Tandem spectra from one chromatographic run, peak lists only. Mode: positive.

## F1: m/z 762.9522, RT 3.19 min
352.0157 | 999; 354.0118 | 882
355.1339 | 533; 431.9229 | 354
433.9197 | 326; 309.0971 | 295
353.0166 | 227; 432.9180 | 141
356.1044 | 125; 355.0123 | 120
429.9211 | 112; 303.9619 | 110
359.1465 | 109; 350.0123 | 102
356.1428 | 102; 381.1887 | 98
205.0062 | 83; 355.2846 | 83
168.9620 | 81; 251.0552 | 81
294.2448 | 81; 313.1461 | 81

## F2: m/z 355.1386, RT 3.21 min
355.1361 | 999; 309.0952 | 466
264.8488 | 86; 263.0537 | 83
323.9768 | 68; 205.0109 | 67
279.0584 | 66; 319.0838 | 63
304.9758 | 58; 268.9411 | 58
310.9976 | 57; 108.9967 | 54
276.0674 | 54; 123.1161 | 53
353.1810 | 53; 251.9705 | 51
292.0705 | 51; 260.1458 | 50
353.0273 | 50; 107.0872 | 49
295.9556 | 49; 327.9186 | 49

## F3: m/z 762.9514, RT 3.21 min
354.0122 | 999; 352.0147 | 683
355.1386 | 396; 431.9261 | 320
355.0173 | 256; 432.9195 | 209
429.9216 | 170; 353.0168 | 168
433.9206 | 137; 355.2827 | 124
356.1364 | 97; 357.1641 | 89
353.1890 | 86; 357.1990 | 78
355.1876 | 77; 309.0981 | 74
430.9300 | 64; 354.2070 | 62
480.8884 | 62; 330.8518 | 60
356.1906 | 60; 226.0946 | 58

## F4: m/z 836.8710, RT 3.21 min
431.9233 | 999; 429.9253 | 684
433.9227 | 217; 432.9270 | 100
349.9998 | 81; 430.9275 | 66
298.0073 | 64; 271.9718 | 56
269.9770 | 42; 300.0076 | 35
434.9165 | 29; 351.9944 | 26
291.9549 | 22; 351.1823 | 22
501.9610 | 22

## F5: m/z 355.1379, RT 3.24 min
355.1383 | 999; 309.0942 | 613
353.1808 | 243; 277.1459 | 121
352.2503 | 120; 330.3988 | 111
292.8593 | 106; 181.0083 | 105
166.0539 | 103; 189.0843 | 101
163.1200 | 98; 213.1156 | 91
264.0709 | 91; 315.1412 | 91
276.1240 | 90; 327.8830 | 90
205.0093 | 86; 271.8116 | 86
278.9158 | 86; 332.1096 | 86
230.9329 | 85; 307.8645 | 83

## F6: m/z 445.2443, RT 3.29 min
445.2417 | 999; 329.1523 | 234
366.0318 | 152; 278.8557 | 132
221.1688 | 124; 370.9183 | 106
321.1743 | 98; 370.8842 | 98
148.0740 | 96; 330.1608 | 96
289.1357 | 95; 314.0271 | 95
217.0618 | 93; 255.0731 | 93
364.0392 | 93; 234.1377 | 87
385.0454 | 87; 204.1151 | 85
271.1883 | 85; 316.9884 | 85
164.0414 | 83; 413.8771 | 83

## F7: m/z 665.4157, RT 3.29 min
168.1022 | 999; 665.4062 | 485
232.1564 | 223; 169.1081 | 160
233.1565 | 111; 626.8102 | 100
293.1431 | 99; 285.0014 | 92
262.0370 | 91; 471.3256 | 86
267.1718 | 80; 252.1349 | 78
354.0191 | 78; 105.0660 | 77
356.2583 | 74; 120.8782 | 72
177.8728 | 72; 194.1507 | 72
200.0352 | 71; 283.9305 | 71
397.7398 | 71; 485.0526 | 71

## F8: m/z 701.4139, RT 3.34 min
701.4094 | 999; 574.3084 | 747
575.3090 | 376; 456.2469 | 139
542.2782 | 124; 576.3115 | 96
544.2807 | 54; 434.2484 | 44
457.2511 | 44; 474.2573 | 42
558.2945 | 41; 573.2996 | 41
168.1015 | 40; 457.8762 | 37
571.9803 | 37; 624.8331 | 36
155.0619 | 35; 282.1523 | 35
557.2205 | 35; 698.8026 | 35
505.0232 | 34; 186.1153 | 33

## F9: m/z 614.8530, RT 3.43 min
614.8543 | 999; 612.8506 | 995
611.8566 | 99; 313.0395 | 86
371.3621 | 84; 613.0181 | 84
115.0396 | 83; 235.1340 | 83
243.1206 | 83; 554.0854 | 83
601.1842 | 80; 320.8992 | 79
242.1039 | 77; 210.0374 | 76
300.8909 | 74; 482.9889 | 74
541.4108 | 74; 220.9492 | 73
286.0028 | 71; 486.8327 | 71
519.0648 | 71; 574.1185 | 71

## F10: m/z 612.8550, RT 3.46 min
612.8471 | 999; 610.8528 | 488
141.0508 | 125; 527.2875 | 122
546.8066 | 106; 565.8042 | 104
231.9256 | 96; 395.9474 | 96
153.0288 | 90; 555.8026 | 90
127.0426 | 89; 375.1851 | 89
609.8964 | 89; 486.7765 | 87
545.8250 | 87; 221.0532 | 85
297.1640 | 85; 360.7642 | 85
386.8751 | 85; 113.0600 | 83
178.1234 | 83; 199.1409 | 82

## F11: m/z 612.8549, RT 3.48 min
612.8522 | 999; 610.8485 | 322
187.0567 | 126; 127.0404 | 59
574.9503 | 45; 339.0844 | 44
546.8273 | 42; 598.3782 | 42
454.8578 | 42; 162.8226 | 41
296.0777 | 41; 409.9589 | 40
610.1448 | 40; 564.0544 | 39
446.9377 | 38; 466.4341 | 38
113.0526 | 38; 229.0733 | 38
141.0509 | 37; 256.1551 | 37
317.0980 | 37; 514.8125 | 37

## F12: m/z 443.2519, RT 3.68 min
443.2507 | 999; 206.0816 | 122
441.2271 | 113; 397.8793 | 103
106.1336 | 93; 372.4220 | 93
371.3626 | 85; 394.9656 | 82
142.0808 | 81; 357.4008 | 76
285.0414 | 75; 355.6796 | 75
400.3236 | 75; 299.2157 | 74
273.0430 | 72; 402.0019 | 72
279.8200 | 71; 350.9284 | 71
389.8480 | 71; 107.0851 | 69
382.9349 | 69; 391.2680 | 69

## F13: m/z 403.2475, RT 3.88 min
403.2421 | 999; 401.2274 | 218
358.8401 | 97; 360.7735 | 80
361.8849 | 78; 355.9614 | 75
339.9897 | 74; 276.8647 | 73
348.9030 | 70; 356.8491 | 70
259.1033 | 69; 277.9321 | 68
373.7328 | 67; 400.2957 | 67
307.1308 | 65; 372.3758 | 65
141.1027 | 64; 176.1909 | 63
203.8817 | 62; 294.0703 | 62
323.8797 | 62; 340.9446 | 62

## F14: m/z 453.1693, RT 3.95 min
453.1678 | 999; 338.9114 | 80
434.1994 | 78; 376.8828 | 77
396.2004 | 77; 278.8884 | 75
282.9515 | 74; 377.9268 | 74
203.0270 | 72; 371.1898 | 72
406.1024 | 72; 171.0325 | 70
360.8291 | 70; 440.3383 | 70
109.1005 | 69; 233.1363 | 69
390.9685 | 69; 406.3953 | 69
215.1362 | 67; 283.2060 | 67
438.3233 | 67; 133.0936 | 66

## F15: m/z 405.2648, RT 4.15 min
405.2594 | 999; 358.8340 | 162
403.2494 | 152; 360.7693 | 124
362.7697 | 72; 402.7886 | 61
385.2326 | 60; 293.8555 | 55
349.8965 | 55; 345.9945 | 54
365.3806 | 54; 402.3453 | 52
304.0969 | 51; 331.2536 | 51
347.3472 | 51; 327.2340 | 50
357.3746 | 50; 211.9285 | 50
223.9151 | 50; 403.2966 | 50
290.8845 | 49; 314.2703 | 48

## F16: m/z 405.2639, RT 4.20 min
405.2609 | 999; 403.2443 | 478
292.9026 | 112; 360.7809 | 112
185.9715 | 110; 356.8436 | 107
358.8400 | 107; 362.7694 | 105
278.8390 | 103; 347.1768 | 103
332.9949 | 101; 357.8265 | 94
281.8516 | 91; 105.0721 | 87
257.1211 | 87; 155.0917 | 85
322.0416 | 84; 134.9765 | 82
229.2057 | 82; 299.0783 | 82
123.1448 | 80; 255.0698 | 80

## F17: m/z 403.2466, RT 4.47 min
403.2454 | 999; 358.8846 | 131
161.1025 | 109; 139.9631 | 107
248.1086 | 107; 348.0076 | 107
347.9593 | 105; 133.9792 | 103
309.0488 | 103; 145.9093 | 99
341.9192 | 99; 288.8985 | 95
134.9740 | 93; 252.8999 | 93
293.9304 | 93; 340.1219 | 93
165.0445 | 91; 286.9060 | 91
293.1836 | 91; 310.9446 | 91
385.0293 | 91; 386.8866 | 89

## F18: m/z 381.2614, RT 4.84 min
381.2602 | 999; 379.2884 | 144
344.3976 | 115; 300.9247 | 113
342.3765 | 109; 316.9829 | 103
329.8863 | 97; 343.8918 | 97
226.9516 | 95; 290.9393 | 95
297.0993 | 95; 313.1996 | 95
315.2419 | 95; 347.9304 | 95
172.0601 | 92; 259.0623 | 92
293.1774 | 92; 338.0190 | 92
363.1590 | 92; 325.3363 | 90
321.1532 | 88; 347.0807 | 88

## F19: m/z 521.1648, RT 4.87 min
521.1614 | 999; 364.8751 | 182
495.0232 | 176; 498.4940 | 174
422.9027 | 168; 492.8398 | 160
498.9915 | 160; 409.6526 | 155
442.9199 | 155; 344.1462 | 152
387.8900 | 149; 465.7894 | 149
442.8822 | 147; 466.3265 | 144
322.0809 | 141; 451.4977 | 141
435.9730 | 138; 372.9911 | 136
516.0867 | 136; 365.4037 | 133
477.8185 | 133; 317.2024 | 130

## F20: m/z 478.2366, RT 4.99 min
478.2341 | 999; 135.0596 | 6
423.1027 | 5; 270.2186 | 5

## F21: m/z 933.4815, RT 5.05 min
478.2318 | 999; 479.2327 | 407
480.2270 | 394; 481.2342 | 87
803.9462 | 66; 191.0981 | 63
706.6638 | 58; 191.0293 | 56
253.2289 | 56; 450.2336 | 56
679.7197 | 55; 454.4668 | 54
483.8824 | 54; 455.4941 | 52
834.9794 | 52; 918.9579 | 52
870.9415 | 51; 228.9194 | 50
319.3965 | 49; 443.2671 | 47
478.1030 | 46

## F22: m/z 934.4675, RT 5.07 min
478.2351 | 999; 480.2307 | 557
479.2329 | 400; 481.2295 | 121
157.9427 | 67; 262.1335 | 61
853.6131 | 59; 406.6807 | 56
581.7417 | 56; 476.2163 | 50
300.0462 | 49; 780.1021 | 49
890.3798 | 48; 519.5510 | 47
477.7290 | 45; 207.9460 | 43
482.8936 | 43; 581.8857 | 43
582.7358 | 43; 806.6567 | 43
623.9925 | 42

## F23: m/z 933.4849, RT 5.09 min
478.2324 | 999; 479.2350 | 382
480.2270 | 317; 481.2314 | 159
478.3015 | 35; 333.0381 | 26
506.0567 | 26; 482.2369 | 25
424.9963 | 23; 832.2267 | 23
780.6132 | 21; 442.2608 | 21
809.3502 | 21; 425.8420 | 21
815.6589 | 21; 188.1245 | 20
359.7828 | 20

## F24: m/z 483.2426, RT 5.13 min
480.2308 | 999; 481.2335 | 522
479.2337 | 41; 479.8151 | 24
481.4245 | 24; 358.1351 | 21
188.0973 | 21; 445.2432 | 21

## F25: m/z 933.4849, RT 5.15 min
478.2318 | 999; 479.2378 | 320
480.2287 | 288; 481.2309 | 72

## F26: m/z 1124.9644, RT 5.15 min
478.2319 | 999; 480.2283 | 433
479.2364 | 337; 481.2339 | 166
479.3560 | 32; 1032.5541 | 25
479.5533 | 23; 494.2052 | 23
483.2477 | 22; 642.8363 | 22
481.1411 | 21; 195.0000 | 21
569.9778 | 21; 470.0124 | 20
624.1562 | 20

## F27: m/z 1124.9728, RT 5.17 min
478.2313 | 999; 480.2277 | 364
479.2343 | 306; 481.2356 | 116
671.7050 | 32; 638.1563 | 25
111.0781 | 24; 443.2542 | 24
472.8642 | 24; 474.0898 | 24
476.8674 | 24; 213.1237 | 23
335.1953 | 23; 477.2174 | 23
455.8336 | 23; 431.7766 | 22
953.5533 | 22; 468.3522 | 22
477.0413 | 22; 479.9583 | 22
778.2010 | 22; 478.1722 | 21

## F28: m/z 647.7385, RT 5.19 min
601.6899 | 999; 603.6929 | 643
599.6925 | 536; 605.6863 | 347
602.6991 | 279; 600.6945 | 249
604.6843 | 212; 520.7743 | 160
522.7698 | 109; 180.0054 | 108
305.1494 | 89; 338.9777 | 79
584.1538 | 79; 135.0526 | 77
159.1179 | 77; 597.7021 | 77
439.8752 | 76; 542.7740 | 75
139.0157 | 73; 166.0330 | 73
362.9345 | 73; 596.8982 | 72

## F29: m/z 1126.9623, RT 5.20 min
478.2325 | 999; 480.2310 | 432
479.2338 | 411; 481.2363 | 113
178.9147 | 49; 477.7810 | 44
470.8628 | 42; 294.8661 | 39
922.5695 | 39; 384.4164 | 38
630.0576 | 36; 379.2361 | 36
480.1622 | 36; 480.2967 | 35
1044.5485 | 35; 431.8473 | 33
469.7794 | 33; 833.0825 | 33
417.7404 | 32; 953.5172 | 32
1124.7211 | 32; 352.0030 | 31

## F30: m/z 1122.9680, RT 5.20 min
478.2310 | 999; 480.2327 | 299
479.2346 | 236; 481.2371 | 133
376.1957 | 33; 1074.7332 | 32
374.0163 | 32; 483.2433 | 31
1040.6797 | 31; 1080.7379 | 31
218.1332 | 31; 306.9670 | 31
480.3469 | 31; 477.1678 | 30
476.2118 | 29; 477.9681 | 29
1033.9872 | 29; 330.9601 | 28
478.3953 | 27; 424.2417 | 26
177.8328 | 26; 247.0783 | 26

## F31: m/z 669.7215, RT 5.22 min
669.7153 | 999; 667.7196 | 586
546.7925 | 178; 628.9142 | 148
564.7914 | 140; 630.8986 | 120
407.8856 | 107; 665.7227 | 107
503.1909 | 105; 197.1265 | 101
239.0695 | 99; 496.8000 | 97
557.7514 | 95; 429.7983 | 93
649.7169 | 93; 362.2183 | 91
316.1997 | 89; 212.9118 | 87
607.0605 | 87; 161.9905 | 85
506.2987 | 85; 602.7104 | 85

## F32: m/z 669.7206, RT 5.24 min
669.7133 | 999; 667.7145 | 521
603.7009 | 79; 591.9669 | 61
630.8983 | 61; 455.5357 | 60
593.0957 | 54; 618.1926 | 53
343.1747 | 52; 666.7625 | 50
451.9744 | 46; 496.7236 | 46
605.3979 | 45; 617.8066 | 45
177.0265 | 44; 661.8059 | 44
362.9452 | 43; 542.9306 | 43
572.5122 | 43; 594.0073 | 43
560.3621 | 42; 135.0455 | 40

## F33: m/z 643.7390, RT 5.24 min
599.6909 | 999; 601.6896 | 717
522.7690 | 284; 520.7787 | 224
597.6965 | 162; 600.6979 | 138
338.7645 | 135; 441.8645 | 124
602.6714 | 89; 519.7642 | 79
360.9081 | 78; 439.8465 | 77
518.7682 | 77; 521.7590 | 69
517.7704 | 66; 340.7648 | 64
295.9363 | 62; 558.1216 | 62
361.9373 | 60; 603.0936 | 60
395.2299 | 59; 223.9175 | 58

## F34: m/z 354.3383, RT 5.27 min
354.3359 | 999; 196.2049 | 400
197.2092 | 113; 320.8958 | 97
327.9149 | 94; 220.9348 | 86
165.0497 | 85; 192.0265 | 80
254.7710 | 77; 189.9855 | 76
110.1049 | 72; 197.0303 | 72
109.1027 | 69; 279.9034 | 69
319.2294 | 68; 323.3106 | 68
240.9844 | 66; 264.0704 | 66
313.1898 | 66; 175.1306 | 65
170.8922 | 63; 224.2040 | 63

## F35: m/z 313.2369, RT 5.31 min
313.2339 | 999; 311.2565 | 124
311.1712 | 96; 145.1051 | 91
157.1932 | 91; 235.9012 | 80
311.0818 | 80; 161.0976 | 77
273.9188 | 77; 125.0939 | 74
129.1285 | 74; 106.9493 | 73
301.2127 | 70; 103.0762 | 68
275.0927 | 67; 252.9160 | 65
156.1370 | 63; 276.9090 | 63
281.1570 | 63; 184.0548 | 62
267.1814 | 62; 298.3243 | 62

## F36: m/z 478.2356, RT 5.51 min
478.2351 | 999; 276.9350 | 17
459.1814 | 16; 363.3033 | 15
424.5093 | 15; 349.0936 | 14
476.3181 | 14; 207.1751 | 13
408.8640 | 13; 336.3635 | 13
358.7878 | 13; 244.7910 | 13
445.9374 | 13; 365.1837 | 12
432.4028 | 12; 458.0008 | 12
249.8743 | 12; 390.2815 | 12
393.2558 | 12; 417.9856 | 12
447.0266 | 12; 476.5432 | 12

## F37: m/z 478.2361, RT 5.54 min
478.2339 | 999; 363.1855 | 23
437.3125 | 21; 445.3951 | 16
419.3170 | 16; 458.9636 | 16
464.3562 | 15; 390.3441 | 14
339.1909 | 14; 403.1209 | 14
404.3926 | 14; 336.1078 | 14
353.2109 | 14; 195.1422 | 14
131.0856 | 13; 444.5176 | 13
293.0547 | 13; 351.2088 | 13
377.7847 | 13; 424.3819 | 13
438.8164 | 13; 224.0614 | 13

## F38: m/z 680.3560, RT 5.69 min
680.3481 | 999; 581.2891 | 139
582.2789 | 110; 511.7677 | 102
599.7996 | 102; 336.9540 | 94
634.9878 | 94; 612.9244 | 91
150.0152 | 86; 278.2440 | 84
235.1098 | 81; 416.8029 | 81
466.2440 | 81; 537.9758 | 77
567.7511 | 77; 579.2906 | 77
583.3808 | 77; 631.2568 | 77
631.3519 | 77; 419.2100 | 76
676.9274 | 76; 301.1778 | 74

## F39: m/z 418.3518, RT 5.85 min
221.0587 | 999; 369.6693 | 606
146.9813 | 535; 341.1947 | 490
384.3658 | 464; 172.9381 | 455
370.8814 | 455; 162.9062 | 428
293.8657 | 428; 305.1877 | 428
401.3279 | 428; 241.1945 | 419
326.2483 | 419; 392.9707 | 419
360.4174 | 410; 393.0891 | 410
416.2854 | 401; 327.2628 | 392
329.2064 | 392; 383.3330 | 392
353.2328 | 375; 343.9281 | 366

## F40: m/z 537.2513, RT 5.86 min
537.2529 | 999; 457.3293 | 186
519.2371 | 174; 345.2093 | 130
489.2263 | 114; 452.8952 | 108
331.2109 | 90; 460.1885 | 85
520.2393 | 84; 234.1502 | 82
466.8045 | 82; 514.9125 | 79
352.3551 | 78; 352.9868 | 78
384.8586 | 78; 419.3459 | 78
99.0072 | 76; 362.9393 | 76
174.1026 | 73; 232.1353 | 72
427.2367 | 72; 504.3239 | 72

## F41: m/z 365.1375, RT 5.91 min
365.1361 | 999; 158.9616 | 162
226.9613 | 110; 285.8283 | 106
239.1157 | 104; 286.3030 | 97
345.2249 | 97; 145.0811 | 95
159.9677 | 95; 226.9416 | 91
186.9280 | 89; 243.1056 | 89
310.0049 | 89; 208.1383 | 87
228.0861 | 87; 275.0101 | 87
349.2602 | 87; 362.2752 | 87
331.2645 | 85; 295.2800 | 83
301.8866 | 83; 336.9361 | 83

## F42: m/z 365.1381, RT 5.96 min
365.1383 | 999; 363.2489 | 313
293.8854 | 184; 317.2243 | 118
321.9530 | 111; 327.9411 | 109
119.0907 | 107; 158.9255 | 105
363.1743 | 105; 145.0312 | 103
343.1986 | 103; 158.9603 | 101
335.0399 | 101; 350.8848 | 101
226.9569 | 99; 323.8844 | 99
234.9158 | 96; 303.1579 | 96
313.2769 | 96; 340.0313 | 94
239.1379 | 92; 282.8991 | 92

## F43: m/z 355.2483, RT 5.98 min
355.2466 | 999; 353.2612 | 128
109.8566 | 62; 141.0886 | 55
131.8728 | 50; 220.9281 | 50
293.1157 | 49; 303.8715 | 49
340.9008 | 47; 322.0451 | 46
310.7098 | 44; 265.2265 | 44
180.9813 | 43; 201.0244 | 43
303.9409 | 43; 121.0971 | 41
265.1909 | 41; 319.9412 | 40
338.3370 | 40; 194.9057 | 39
339.3005 | 39; 169.1560 | 38

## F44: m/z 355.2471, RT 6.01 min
355.2456 | 999; 353.2637 | 142
226.9512 | 39; 199.0145 | 27
211.0051 | 27; 353.2357 | 27
305.2085 | 26; 305.1077 | 26
333.2017 | 25; 169.9386 | 24
152.9771 | 24; 124.0165 | 23
238.0151 | 22; 312.0970 | 22
147.1115 | 22; 214.0168 | 22
242.9162 | 22; 289.1523 | 22
311.2571 | 22; 92.0515 | 22
212.1284 | 22; 321.2631 | 22

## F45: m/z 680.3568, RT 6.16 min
680.3532 | 999; 468.2004 | 203
677.8149 | 62; 469.2028 | 53
268.0943 | 42; 581.2841 | 42
371.1449 | 37; 563.2732 | 35
470.2117 | 34; 564.2740 | 32
463.4861 | 30; 582.3001 | 29
605.5425 | 28; 544.7710 | 25
298.1467 | 24; 511.7737 | 24
621.0191 | 23; 226.9517 | 22
658.8321 | 22; 480.2487 | 22
605.7433 | 22; 453.2011 | 21

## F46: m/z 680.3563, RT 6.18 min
680.3522 | 999; 468.1981 | 192
581.2852 | 55; 469.2023 | 41
381.1789 | 37; 677.8090 | 37
268.0927 | 33; 563.2627 | 31
481.2358 | 31; 319.1765 | 28
481.3035 | 25; 677.9392 | 24
235.1378 | 23; 577.7696 | 23
638.7463 | 23; 624.8687 | 22
582.5242 | 21; 484.7636 | 21
580.2456 | 21; 200.9512 | 20
340.1152 | 20; 631.3483 | 20

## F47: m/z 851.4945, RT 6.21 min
851.4896 | 999; 365.6927 | 67
422.0025 | 56; 453.2034 | 48
576.3489 | 48; 391.3036 | 47
443.1752 | 47; 748.4691 | 46
664.0419 | 45; 689.3694 | 45
611.6693 | 44; 664.9500 | 44
712.2836 | 44; 135.0620 | 43
517.3713 | 43; 717.7654 | 43
767.5617 | 42; 768.4332 | 42
135.0805 | 41; 307.2253 | 41
558.7344 | 41; 768.5104 | 41

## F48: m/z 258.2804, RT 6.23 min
258.2785 | 999; 256.2985 | 699
218.9367 | 144; 216.9387 | 133
154.0969 | 125; 176.1066 | 125
135.1222 | 123; 109.0674 | 121
212.7929 | 121; 180.9492 | 119
253.1662 | 119; 179.9642 | 112
197.9099 | 112; 164.1484 | 106
189.0431 | 104; 189.9884 | 104
256.2282 | 104; 180.1229 | 102
182.0970 | 102; 193.9400 | 100
220.0513 | 100; 211.0487 | 98

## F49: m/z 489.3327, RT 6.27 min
489.3278 | 999; 486.3595 | 128
396.0267 | 100; 457.0164 | 97
279.9334 | 95; 257.1465 | 88
169.1068 | 84; 315.0789 | 84
383.1417 | 84; 216.9063 | 82
426.4422 | 79; 381.0641 | 77
284.9240 | 75; 356.9100 | 74
406.1511 | 74; 378.8101 | 72
404.2721 | 72; 279.1548 | 70
365.1373 | 65; 403.4961 | 65
424.7997 | 65; 360.7880 | 63

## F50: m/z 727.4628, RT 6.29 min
727.4560 | 999; 389.0001 | 106
188.1056 | 93; 306.1727 | 91
662.2585 | 89; 132.9906 | 86
201.1458 | 81; 558.6924 | 81
615.8707 | 80; 616.5822 | 80
629.2092 | 80; 151.1120 | 76
207.1203 | 75; 401.3203 | 71
548.8147 | 71; 694.0809 | 71
672.7073 | 70; 175.1307 | 68
293.2146 | 68; 301.1541 | 68
320.8711 | 68; 343.1389 | 68

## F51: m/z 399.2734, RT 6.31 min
399.2709 | 999; 397.7340 | 340
397.2359 | 250; 397.2913 | 147
301.1418 | 105; 199.0679 | 92
260.9586 | 78; 325.1277 | 75
318.0287 | 74; 346.8800 | 74
233.0516 | 72; 278.9652 | 69
361.9382 | 69; 296.3446 | 68
100.1121 | 65; 228.9105 | 65
273.0070 | 65; 397.1917 | 65
91.0536 | 64; 246.9064 | 64
320.8960 | 64; 331.9256 | 64

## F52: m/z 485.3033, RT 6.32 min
483.3375 | 999; 382.7950 | 766
316.7309 | 739; 240.9165 | 725
459.9655 | 725; 117.0381 | 684
346.8763 | 684; 418.2493 | 684
410.4261 | 671; 445.1509 | 671
132.9882 | 657; 208.1355 | 657
452.2466 | 657; 210.0926 | 630
309.1260 | 630; 401.1690 | 630
344.7518 | 616; 241.0988 | 575
458.3790 | 561; 335.2541 | 547
436.7502 | 547; 352.8879 | 534

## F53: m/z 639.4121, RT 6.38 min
639.4083 | 999; 553.2852 | 76
132.0948 | 61; 622.8903 | 52
199.0963 | 50; 606.8262 | 50
158.9639 | 48; 176.0276 | 48
508.1464 | 48; 528.8022 | 47
418.0912 | 46; 486.8080 | 44
622.4532 | 44; 243.1246 | 42
259.0238 | 42; 353.2184 | 42
155.0696 | 41; 376.8878 | 41
404.2366 | 41; 413.2649 | 41
331.2252 | 40; 512.3005 | 40

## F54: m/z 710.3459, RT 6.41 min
710.3409 | 999; 612.2704 | 62
611.2689 | 59; 309.0913 | 57
498.1964 | 53; 385.2057 | 51
593.2795 | 50; 590.8749 | 43
678.1078 | 43; 229.1546 | 41
241.9528 | 39; 541.8385 | 38
494.2796 | 37; 650.2565 | 37
678.4810 | 37; 496.2151 | 36
653.3460 | 35; 693.8453 | 35
445.8528 | 33; 610.3070 | 33
640.4102 | 33; 708.5125 | 33

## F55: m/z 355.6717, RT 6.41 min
355.6702 | 999; 353.2656 | 203
197.1016 | 102; 313.9214 | 101
315.2063 | 82; 311.6896 | 80
229.1667 | 78; 339.1761 | 73
298.0949 | 71; 192.0543 | 70
296.2935 | 70; 302.0702 | 70
303.1851 | 70; 327.2452 | 70
220.9321 | 68; 332.2074 | 68
322.9568 | 66; 218.9279 | 64
239.1283 | 64; 314.8284 | 64
322.1239 | 64; 350.3885 | 64

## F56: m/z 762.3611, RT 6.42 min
694.3632 | 999; 695.3687 | 503
716.3468 | 133; 288.9173 | 122
201.0725 | 101; 501.7639 | 100
663.7552 | 91; 186.0123 | 87
717.4568 | 87; 287.0885 | 86
653.4223 | 84; 321.1175 | 82
453.7888 | 82; 597.3076 | 82
326.8961 | 80; 695.4820 | 80
514.2166 | 79; 705.7920 | 79
482.2145 | 77; 492.8779 | 75
595.3038 | 75; 568.2171 | 73

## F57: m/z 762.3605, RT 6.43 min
694.3685 | 999; 695.3694 | 718
696.3660 | 178; 716.3546 | 165
482.2226 | 139; 472.3115 | 90
579.2775 | 90; 595.3021 | 90
362.7190 | 89; 483.2071 | 89
137.1053 | 85; 493.9258 | 80
525.1011 | 76; 716.3162 | 74
408.9199 | 71; 505.1356 | 71
670.9021 | 71; 422.8087 | 68
473.9263 | 68; 661.4089 | 68
398.8124 | 67; 226.9545 | 65

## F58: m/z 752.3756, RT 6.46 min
752.3674 | 999; 654.3083 | 143
540.2242 | 139; 355.6609 | 109
212.9932 | 107; 293.1769 | 106
315.1047 | 102; 224.1325 | 95
366.1838 | 89; 266.8430 | 85
573.2948 | 85; 432.2156 | 83
570.6815 | 83; 609.8737 | 83
287.1152 | 82; 316.1006 | 82
401.1406 | 82; 406.2834 | 82
496.2058 | 82; 661.7921 | 82
569.2512 | 80; 345.1583 | 78

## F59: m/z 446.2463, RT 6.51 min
446.2425 | 999; 283.8632 | 116
164.9270 | 107; 61.9338 | 91
205.0543 | 91; 406.2031 | 89
331.2282 | 86; 416.4681 | 81
145.0613 | 80; 351.1634 | 78
258.0380 | 73; 157.0150 | 72
335.2539 | 72; 213.0832 | 67
365.8182 | 67; 259.2155 | 64
334.1470 | 64; 428.3306 | 64
383.1532 | 62; 384.6858 | 61
444.3406 | 61; 201.0412 | 59

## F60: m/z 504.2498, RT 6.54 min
504.2463 | 999; 171.0596 | 178
486.3550 | 122; 306.3467 | 120
372.2301 | 113; 219.1310 | 109
308.2797 | 100; 199.0819 | 98
282.1021 | 98; 142.0667 | 96
177.1514 | 93; 180.7885 | 93
287.1456 | 91; 449.8032 | 91
456.1233 | 91; 316.1891 | 89
357.1602 | 89; 381.1728 | 89
485.3372 | 89; 484.3468 | 87
227.1282 | 85; 379.1510 | 85

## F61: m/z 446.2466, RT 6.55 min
446.2455 | 999; 427.3229 | 6

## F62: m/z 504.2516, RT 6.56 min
504.2468 | 999; 268.0837 | 118
428.0761 | 99; 258.1508 | 93
246.7504 | 85; 155.0683 | 83
142.0551 | 80; 451.3629 | 78
324.8671 | 76; 434.2381 | 74
200.8555 | 73; 274.1432 | 73
370.0567 | 73; 437.1628 | 73
241.9808 | 71; 306.3194 | 71
359.2100 | 71; 462.6509 | 71
492.0347 | 71; 290.0539 | 69
342.1483 | 69; 194.0788 | 67

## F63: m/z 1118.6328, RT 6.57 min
694.3674 | 999; 695.3732 | 451
696.3666 | 109; 1033.5608 | 55
1044.1263 | 53; 396.2135 | 52
390.2971 | 51; 395.0773 | 49
616.0493 | 47; 300.2329 | 45
944.0598 | 45; 102.0906 | 44
448.2477 | 44; 516.7702 | 43
698.3829 | 43; 719.1163 | 43
588.4105 | 42; 428.8713 | 41
694.2758 | 41; 482.2299 | 40
984.5655 | 40; 665.5877 | 39

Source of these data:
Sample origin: Cyanobacteria
MS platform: maXis
Preparation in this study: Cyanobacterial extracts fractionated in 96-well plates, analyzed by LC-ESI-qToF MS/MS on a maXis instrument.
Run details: method: LC-ESI-qToF MS/MS, maXis
Study: Cyanobacteria
